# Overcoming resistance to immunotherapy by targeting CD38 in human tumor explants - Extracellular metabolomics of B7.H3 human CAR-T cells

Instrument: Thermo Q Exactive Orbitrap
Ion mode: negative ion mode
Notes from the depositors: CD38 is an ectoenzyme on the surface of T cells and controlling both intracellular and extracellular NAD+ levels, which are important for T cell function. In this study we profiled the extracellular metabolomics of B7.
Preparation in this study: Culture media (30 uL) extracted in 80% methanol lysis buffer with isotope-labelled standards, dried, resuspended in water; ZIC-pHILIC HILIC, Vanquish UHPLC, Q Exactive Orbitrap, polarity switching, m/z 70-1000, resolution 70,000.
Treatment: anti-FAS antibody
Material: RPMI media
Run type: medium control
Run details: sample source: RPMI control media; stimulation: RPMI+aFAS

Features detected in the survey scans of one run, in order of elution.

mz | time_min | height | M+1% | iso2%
191.028 | 9.68 | 2.5e5 | - | -
365.053 | 9.70 | 1.7e6 | - | -
337.041 | 9.70 | 1.2e6 | 14 | -
201.040 | 9.70 | 1.1e6 | - | -
171.030 | 9.70 | 9.2e5 | - | -
320.062 | 9.70 | 7.0e5 | - | -
185.009 | 9.70 | 2.9e5 | - | -
258.070 | 9.70 | 2.8e5 | - | -
279.072 | 9.70 | 2.7e5 | - | -
387.057 | 9.70 | 2.3e5 | - | -
332.975 | 9.70 | 2.3e5 | - | -
231.059 | 9.72 | 1.1e6 | - | -
190.035 | 9.72 | 8.2e5 | - | -
251.040 | 9.72 | 8.1e5 | - | -
257.033 | 9.72 | 7.8e5 | - | -
284.098 | 9.72 | 7.5e5 | - | -
141.019 | 9.72 | 7.1e5 | - | -
175.061 | 9.72 | 6.0e5 | - | -
331.047 | 9.72 | 4.3e5 | - | -
364.057 | 9.72 | 4.0e5 | - | -
204.051 | 9.72 | 3.4e5 | - | -
351.037 | 9.72 | 3.2e5 | - | -
294.179 | 9.72 | 2.5e5 | - | -
272.086 | 9.72 | 2.4e5 | - | -
148.061 | 9.72 | 2.3e5 | - | -
72.009 | 9.72 | 2.3e5 | - | -
203.019 | 9.74 | 1.4e6 | - | -
153.019 | 9.74 | 6.9e5 | - | -
285.986 | 9.74 | 5.7e5 | - | -
208.009 | 9.74 | 4.5e5 | - | -
236.987 | 9.74 | 4.2e5 | - | -
292.084 | 9.74 | 3.8e5 | - | -
200.056 | 9.74 | 3.8e5 | - | -
427.035 | 9.74 | 3.6e5 | - | -
288.052 | 9.74 | 3.5e5 | - | -
183.029 | 9.74 | 2.6e5 | - | -
322.058 | 9.74 | 2.5e5 | - | -
303.997 | 9.74 | 2.5e5 | - | -
167.046 | 9.74 | 2.4e5 | - | -
323.062 | 9.76 | 2.2e6 | - | -
219.051 | 9.76 | 2.1e6 | 12 | -
246.042 | 9.76 | 1.8e6 | - | -
305.051 | 9.76 | 1.5e6 | 12 | -
304.048 | 9.76 | 1.2e6 | - | -
108.042 | 9.76 | 1.1e6 | - | -
217.063 | 9.76 | 8.7e5 | - | -
391.088 | 9.76 | 7.8e5 | 20 | -
343.030 | 9.76 | 7.0e5 | - | -
215.019 | 9.76 | 6.7e5 | - | -
382.100 | 9.76 | 6.2e5 | - | -
77.028 | 9.76 | 4.6e5 | - | -
303.052 | 9.76 | 3.6e5 | - | -
144.028 | 9.76 | 3.4e5 | - | -
264.053 | 9.76 | 2.7e5 | - | -
278.068 | 9.76 | 2.6e5 | - | -
275.056 | 9.76 | 2.5e5 | - | -
407.083 | 9.76 | 2.3e5 | - | -
214.048 | 9.78 | 1.1e6 | - | -
276.053 | 9.78 | 1.0e6 | - | -
273.070 | 9.78 | 9.2e5 | - | -
234.061 | 9.78 | 4.9e5 | - | -
245.046 | 9.78 | 4.4e5 | - | -
266.998 | 9.78 | 4.4e5 | - | -
248.041 | 9.78 | 4.1e5 | - | -
351.074 | 9.78 | 4.0e5 | - | -
389.985 | 9.78 | 3.5e5 | - | -
191.010 | 9.78 | 2.6e5 | - | -
533.135 | 9.78 | 2.4e5 | - | -
305.032 | 9.78 | 2.4e5 | - | -
351.104 | 9.80 | 1.1e6 | 19 | -
321.046 | 9.80 | 9.7e5 | - | -
409.043 | 9.80 | 4.5e5 | - | -
292.067 | 9.80 | 4.0e5 | - | -
377.072 | 9.80 | 3.9e5 | - | -
249.061 | 9.80 | 3.7e5 | - | -
344.975 | 9.80 | 3.6e5 | - | -
104.031 | 9.80 | 3.2e5 | - | -
379.069 | 9.82 | 1.0e6 | - | -
363.038 | 9.82 | 8.7e5 | - | -
240.062 | 9.82 | 4.6e5 | - | -
219.175 | 9.82 | 4.4e5 | - | -
360.055 | 9.82 | 4.4e5 | - | -
349.077 | 9.82 | 4.0e5 | - | -
198.040 | 9.82 | 3.3e5 | - | -
262.056 | 9.82 | 3.1e5 | - | -
432.089 | 9.82 | 2.9e5 | - | -
233.030 | 9.82 | 2.7e5 | - | -
255.062 | 9.82 | 2.6e5 | - | -
395.083 | 9.82 | 2.6e5 | - | -
298.054 | 9.82 | 2.5e5 | - | -
338.073 | 9.82 | 2.3e5 | - | -
372.970 | 9.83 | 1.8e6 | 14 | 8
319.078 | 9.83 | 1.8e6 | - | -
409.098 | 9.83 | 1.2e6 | - | -
146.050 | 9.83 | 8.8e5 | - | -
371.974 | 9.83 | 5.3e5 | - | -
152.002 | 9.83 | 5.0e5 | - | -
184.001 | 9.83 | 4.8e5 | - | -
205.035 | 9.83 | 4.1e5 | - | -
381.048 | 9.83 | 3.5e5 | - | -
146.025 | 9.83 | 2.4e5 | - | -
198.954 | 9.85 | 7.1e5 | - | -
333.046 | 9.85 | 5.4e5 | - | -
320.011 | 9.85 | 2.6e5 | - | -
337.062 | 9.87 | 1.9e6 | - | -
297.021 | 9.87 | 1.7e6 | 8 | 10
76.970 | 9.87 | 1.5e6 | - | -
147.043 | 9.87 | 8.3e5 | - | -
134.049 | 9.87 | 8.1e5 | - | -
359.044 | 9.87 | 6.6e5 | - | -
107.066 | 9.87 | 5.7e5 | - | -
246.061 | 9.87 | 5.4e5 | - | -
151.056 | 9.87 | 4.7e5 | - | -
331.055 | 9.87 | 4.6e5 | - | -
488.161 | 9.87 | 4.5e5 | - | -
276.072 | 9.87 | 4.4e5 | - | -
232.082 | 9.87 | 3.9e5 | - | -
103.999 | 9.87 | 3.6e5 | - | -
405.067 | 9.87 | 3.4e5 | - | -
343.077 | 9.87 | 2.6e5 | - | -
186.025 | 9.87 | 2.6e5 | - | -
169.014 | 9.87 | 2.3e5 | - | -
267.011 | 9.89 | 2.6e6 | 8 | 10
290.051 | 9.89 | 1.1e6 | - | -
321.094 | 9.89 | 5.3e5 | - | -
343.123 | 9.89 | 5.0e5 | - | -
162.040 | 9.89 | 4.9e5 | - | -
353.036 | 9.89 | 4.7e5 | - | -
250.019 | 9.89 | 4.5e5 | - | -
231.014 | 9.89 | 4.1e5 | - | -
228.051 | 9.89 | 3.8e5 | - | -
159.041 | 9.89 | 3.8e5 | - | -
151.051 | 9.89 | 3.3e5 | - | -
181.061 | 9.89 | 3.1e5 | - | -
172.061 | 9.89 | 2.5e5 | - | -
202.072 | 9.89 | 2.3e5 | - | -
186.040 | 9.91 | 2.2e6 | 6 | -
216.051 | 9.91 | 1.3e6 | - | -
265.056 | 9.91 | 1.2e6 | - | -
187.024 | 9.91 | 6.6e5 | - | -
144.006 | 9.91 | 4.4e5 | - | -
218.067 | 9.91 | 3.4e5 | - | -
321.141 | 9.91 | 2.8e5 | - | -
230.078 | 9.91 | 2.5e5 | - | -
275.040 | 9.93 | 1.5e6 | 12 | -
208.020 | 9.93 | 3.6e5 | - | -
301.065 | 9.97 | 1.9e6 | 11 | -
270.988 | 9.97 | 1.1e6 | - | -
189.040 | 9.97 | 6.8e5 | - | -
274.056 | 9.97 | 5.1e5 | - | -
323.047 | 9.97 | 4.9e5 | - | -
271.056 | 9.97 | 4.9e5 | - | -
267.072 | 9.97 | 4.0e5 | - | -
257.125 | 9.97 | 3.5e5 | - | -
258.920 | 9.97 | 3.4e5 | - | -
239.114 | 9.97 | 2.7e5 | - | -
345.028 | 9.97 | 2.7e5 | - | -
327.046 | 9.99 | 6.0e5 | - | -
335.062 | 9.99 | 3.4e5 | - | -
182.009 | 9.99 | 2.8e5 | - | -
225.051 | 9.99 | 2.6e5 | - | -
242.961 | 9.99 | 2.3e5 | - | -
243.062 | 10.01 | 3.9e5 | - | -
132.023 | 10.01 | 3.6e5 | - | -
450.948 | 10.01 | 3.1e5 | - | -
160.061 | 10.03 | 1.3e6 | - | -
309.031 | 10.03 | 5.4e5 | - | -
433.079 | 10.03 | 5.2e5 | - | -
442.069 | 10.03 | 4.5e5 | - | -
330.066 | 10.03 | 4.3e5 | - | -
169.986 | 10.03 | 3.7e5 | - | -
89.035 | 10.03 | 3.4e5 | - | -
236.003 | 10.03 | 3.1e5 | - | -
172.010 | 10.03 | 2.9e5 | - | -
308.084 | 10.03 | 2.8e5 | - | -
272.041 | 10.03 | 2.8e5 | - | -
114.019 | 10.05 | 2.0e6 | 6 | -
175.047 | 10.05 | 1.5e6 | - | -
303.023 | 10.05 | 5.0e5 | - | -
133.027 | 10.05 | 5.0e5 | - | -
346.039 | 10.05 | 4.7e5 | - | -
292.059 | 10.05 | 3.9e5 | - | -
276.036 | 10.05 | 3.4e5 | - | -
368.021 | 10.05 | 2.8e5 | - | -
232.046 | 10.05 | 2.8e5 | - | -
220.082 | 10.05 | 2.7e5 | - | -
331.013 | 10.05 | 2.6e5 | - | -
188.056 | 10.05 | 2.4e5 | - | -
212.020 | 10.07 | 5.0e5 | - | -
377.053 | 10.07 | 3.8e5 | - | -
193.061 | 10.07 | 3.5e5 | - | -
459.007 | 10.07 | 2.6e5 | - | -
214.035 | 10.07 | 2.4e5 | - | -
474.146 | 10.07 | 2.3e5 | - | -
411.058 | 10.08 | 5.1e5 | - | -
477.069 | 10.08 | 3.4e5 | - | -
202.035 | 10.08 | 3.4e5 | - | -
381.030 | 10.08 | 3.2e5 | - | -
474.095 | 10.08 | 2.8e5 | - | -
213.001 | 10.08 | 2.3e5 | - | -
224.023 | 10.10 | 5.8e5 | - | -
306.063 | 10.10 | 3.7e5 | - | -
160.025 | 10.12 | 2.4e6 | 7 | -
319.076 | 10.12 | 2.3e6 | 13 | -
363.073 | 10.12 | 1.4e6 | - | -
395.063 | 10.12 | 1.2e6 | 14 | -
171.006 | 10.12 | 1.1e6 | - | -
229.011 | 10.12 | 7.2e5 | - | -
336.074 | 10.12 | 5.3e5 | 21 | -
251.051 | 10.12 | 4.6e5 | - | -
102.019 | 10.12 | 4.3e5 | - | -
341.058 | 10.12 | 3.3e5 | - | -
283.066 | 10.12 | 3.3e5 | - | -
461.073 | 10.12 | 3.2e5 | - | -
333.074 | 10.12 | 2.9e5 | - | -
394.067 | 10.12 | 2.9e5 | - | -
336.110 | 10.14 | 2.5e6 | - | -
346.007 | 10.14 | 1.4e6 | 11 | -
259.056 | 10.14 | 4.8e5 | - | -
275.135 | 10.14 | 3.4e5 | - | -
88.988 | 10.14 | 3.3e5 | - | -
335.090 | 10.14 | 3.1e5 | - | -
345.011 | 10.14 | 3.0e5 | - | -
450.105 | 10.14 | 2.3e5 | - | -
143.035 | 10.16 | 2.1e6 | - | -
199.024 | 10.16 | 5.2e5 | - | -
351.074 | 10.16 | 4.2e5 | - | -
338.090 | 10.16 | 3.3e5 | - | -
506.121 | 10.16 | 2.6e5 | - | -
271.104 | 10.16 | 2.3e5 | - | -
95.980 | 10.18 | 1.3e6 | - | -
194.905 | 10.18 | 4.2e5 | - | -
338.021 | 10.18 | 4.0e5 | - | -
285.095 | 10.18 | 3.5e5 | - | -
364.985 | 10.18 | 3.3e5 | - | -
291.035 | 10.18 | 3.1e5 | - | -
256.046 | 10.20 | 1.2e6 | - | -
232.924 | 10.20 | 4.3e5 | - | -
248.077 | 10.20 | 3.4e5 | - | -
317.062 | 10.20 | 2.8e5 | - | -
340.125 | 10.22 | 1.9e6 | - | -
308.098 | 10.22 | 1.2e6 | 14 | -
367.052 | 10.22 | 1.1e6 | - | -
127.999 | 10.22 | 8.7e5 | - | -
294.083 | 10.22 | 3.5e5 | - | -
293.099 | 10.22 | 2.3e5 | - | -
351.102 | 10.24 | 2.5e6 | 37 | -
267.033 | 10.24 | 5.9e5 | - | -
329.120 | 10.24 | 5.1e5 | - | -
190.053 | 10.24 | 4.5e5 | - | -
506.172 | 10.24 | 2.7e5 | - | -
373.084 | 10.24 | 2.6e5 | - | -
173.957 | 10.24 | 2.5e5 | - | -
202.012 | 10.24 | 2.4e5 | - | -
268.030 | 10.26 | 2.3e6 | - | -
186.038 | 10.26 | 2.2e6 | 9 | -
172.958 | 10.26 | 2.1e6 | - | -
100.985 | 10.26 | 9.2e5 | - | -
279.083 | 10.26 | 5.3e5 | - | -
302.051 | 10.26 | 4.1e5 | - | -
538.147 | 10.26 | 3.7e5 | - | -
367.076 | 10.26 | 2.9e5 | - | -
359.087 | 10.26 | 2.5e5 | - | -
296.086 | 10.26 | 2.4e5 | - | -
301.067 | 10.28 | 3.5e5 | - | -
293.051 | 10.28 | 3.5e5 | - | -
165.053 | 10.28 | 2.8e5 | - | -
227.019 | 10.28 | 2.5e5 | - | -
117.014 | 10.28 | 2.3e5 | - | -
208.028 | 10.30 | 1.2e6 | - | -
337.041 | 10.30 | 1.1e6 | 15 | -
378.065 | 10.30 | 6.8e5 | - | -
193.035 | 10.30 | 4.0e5 | - | -
196.025 | 10.30 | 3.8e5 | - | -
442.962 | 10.30 | 3.3e5 | - | -
371.046 | 10.30 | 2.9e5 | - | -
382.079 | 10.32 | 1.7e6 | 15 | -
219.050 | 10.32 | 9.4e5 | 9 | -
381.083 | 10.32 | 5.0e5 | - | -
274.002 | 10.32 | 3.5e5 | - | -
355.051 | 10.32 | 3.3e5 | - | -
341.108 | 10.32 | 3.1e5 | - | -
73.029 | 10.33 | 2.1e6 | - | -
130.022 | 10.33 | 1.4e6 | - | -
368.062 | 10.33 | 2.4e5 | - | -
316.065 | 10.35 | 6.0e5 | - | -
339.056 | 10.35 | 4.6e5 | - | -
396.076 | 10.35 | 3.8e5 | 36 | -
318.094 | 10.35 | 3.3e5 | - | -
130.087 | 10.37 | 2.2e6 | - | -
218.030 | 10.37 | 1.5e6 | - | -
296.037 | 10.37 | 1.1e6 | 9 | 12
347.042 | 10.37 | 6.8e5 | - | -
116.983 | 10.37 | 3.0e5 | - | -
390.981 | 10.39 | 1.4e6 | - | -
154.947 | 10.39 | 7.1e5 | - | -
231.050 | 10.39 | 2.4e5 | - | -
365.053 | 10.41 | 6.3e5 | - | -
281.027 | 10.43 | 5.2e5 | - | -
258.038 | 10.43 | 3.7e5 | - | -
468.958 | 10.43 | 3.3e5 | - | -
304.989 | 10.43 | 3.1e5 | - | -
294.993 | 10.45 | 2.1e6 | - | -
336.104 | 10.45 | 1.1e6 | - | -
405.028 | 10.45 | 9.6e5 | - | -
363.037 | 10.45 | 9.2e5 | 16 | -
441.049 | 10.45 | 8.4e5 | - | -
313.003 | 10.45 | 7.6e5 | - | -
228.051 | 10.45 | 7.0e5 | - | -
505.030 | 10.45 | 6.8e5 | - | -
381.048 | 10.45 | 5.6e5 | - | -
147.023 | 10.45 | 3.8e5 | - | -
446.074 | 10.45 | 3.5e5 | - | -
362.041 | 10.45 | 2.6e5 | - | -
152.980 | 10.47 | 1.8e6 | - | -
423.039 | 10.47 | 1.6e6 | - | -
487.020 | 10.47 | 1.4e6 | 16 | -
343.028 | 10.47 | 8.6e5 | 18 | -
361.038 | 10.47 | 6.2e5 | - | -
191.012 | 10.47 | 5.7e5 | - | -
293.996 | 10.47 | 5.1e5 | - | -
377.017 | 10.47 | 5.1e5 | - | -
129.014 | 10.47 | 3.6e5 | - | -
208.046 | 10.47 | 3.5e5 | - | -
129.015 | 10.47 | 2.8e5 | - | -
299.038 | 10.47 | 2.8e5 | - | -
253.049 | 10.47 | 2.4e5 | - | -
637.048 | 10.47 | 2.4e5 | - | -
217.016 | 10.49 | 1.2e6 | - | -
191.010 | 10.49 | 7.0e5 | - | -
559.059 | 10.49 | 5.3e5 | 30 | -
213.001 | 10.49 | 4.6e5 | - | -
251.017 | 10.49 | 4.4e5 | - | -
486.024 | 10.49 | 3.6e5 | - | -
250.986 | 10.49 | 3.5e5 | - | -
146.975 | 10.49 | 3.0e5 | - | -
319.047 | 10.49 | 2.6e5 | - | -
83.014 | 10.51 | 1.8e6 | - | -
245.030 | 10.51 | 1.3e6 | 14 | -
520.990 | 10.51 | 4.2e5 | - | -
558.062 | 10.51 | 3.4e5 | - | -
216.019 | 10.51 | 3.0e5 | - | -
443.013 | 10.53 | 1.1e6 | 16 | -
475.007 | 10.53 | 3.9e5 | - | -
667.034 | 10.53 | 3.0e5 | - | -
453.025 | 10.55 | 1.3e6 | 17 | 9
502.979 | 10.55 | 6.3e5 | - | -
471.036 | 10.55 | 5.9e5 | - | -
74.007 | 10.55 | 4.6e5 | - | -
294.082 | 10.55 | 3.7e5 | - | -
523.004 | 10.55 | 3.1e5 | - | -
449.053 | 10.55 | 2.9e5 | - | -
96.985 | 10.55 | 2.3e5 | - | -
425.002 | 10.57 | 2.0e6 | 15 | -
501.022 | 10.57 | 1.4e6 | 21 | 19
387.053 | 10.57 | 9.7e5 | - | -
431.043 | 10.57 | 8.4e5 | - | -
130.998 | 10.57 | 7.6e5 | - | -
276.972 | 10.57 | 5.9e5 | - | -
413.032 | 10.57 | 4.5e5 | - | -
147.035 | 10.57 | 4.2e5 | - | -
369.043 | 10.57 | 4.1e5 | - | -
342.990 | 10.57 | 3.9e5 | - | -
479.039 | 10.57 | 3.7e5 | - | -
233.077 | 10.57 | 3.2e5 | - | -
251.003 | 10.57 | 2.7e5 | - | -
76.970 | 10.58 | 1.5e6 | - | -
341.072 | 10.58 | 4.4e5 | - | -
439.029 | 10.58 | 3.8e5 | - | -
153.980 | 10.58 | 2.8e5 | - | -
243.007 | 10.58 | 2.4e5 | - | -
130.087 | 10.60 | 1.9e6 | - | -
358.975 | 10.60 | 1.5e6 | - | -
456.952 | 10.60 | 7.0e5 | - | -
117.997 | 10.60 | 5.7e5 | - | -
265.056 | 10.60 | 4.7e5 | - | -
399.041 | 10.60 | 4.6e5 | - | -
310.978 | 10.60 | 3.1e5 | - | -
249.026 | 10.60 | 2.7e5 | - | -
374.960 | 10.60 | 2.7e5 | - | -
258.061 | 10.60 | 2.5e5 | - | -
103.028 | 10.60 | 2.4e5 | - | -
424.041 | 10.62 | 1.0e6 | - | -
379.032 | 10.62 | 7.7e5 | - | -
330.952 | 10.62 | 5.7e5 | - | -
397.042 | 10.62 | 4.9e5 | - | -
395.027 | 10.62 | 4.8e5 | - | -
175.984 | 10.62 | 4.8e5 | - | -
366.974 | 10.62 | 3.4e5 | - | -
124.019 | 10.62 | 2.3e5 | - | -
248.978 | 10.62 | 2.3e5 | - | -
378.036 | 10.62 | 2.3e5 | - | -
406.031 | 10.64 | 1.9e6 | - | -
242.030 | 10.64 | 5.3e5 | - | -
434.970 | 10.64 | 4.0e5 | - | -
423.022 | 10.64 | 3.2e5 | - | -
285.025 | 10.64 | 2.8e5 | - | -
296.982 | 10.66 | 2.0e6 | - | -
394.959 | 10.66 | 1.6e6 | - | -
314.992 | 10.66 | 6.9e5 | - | -
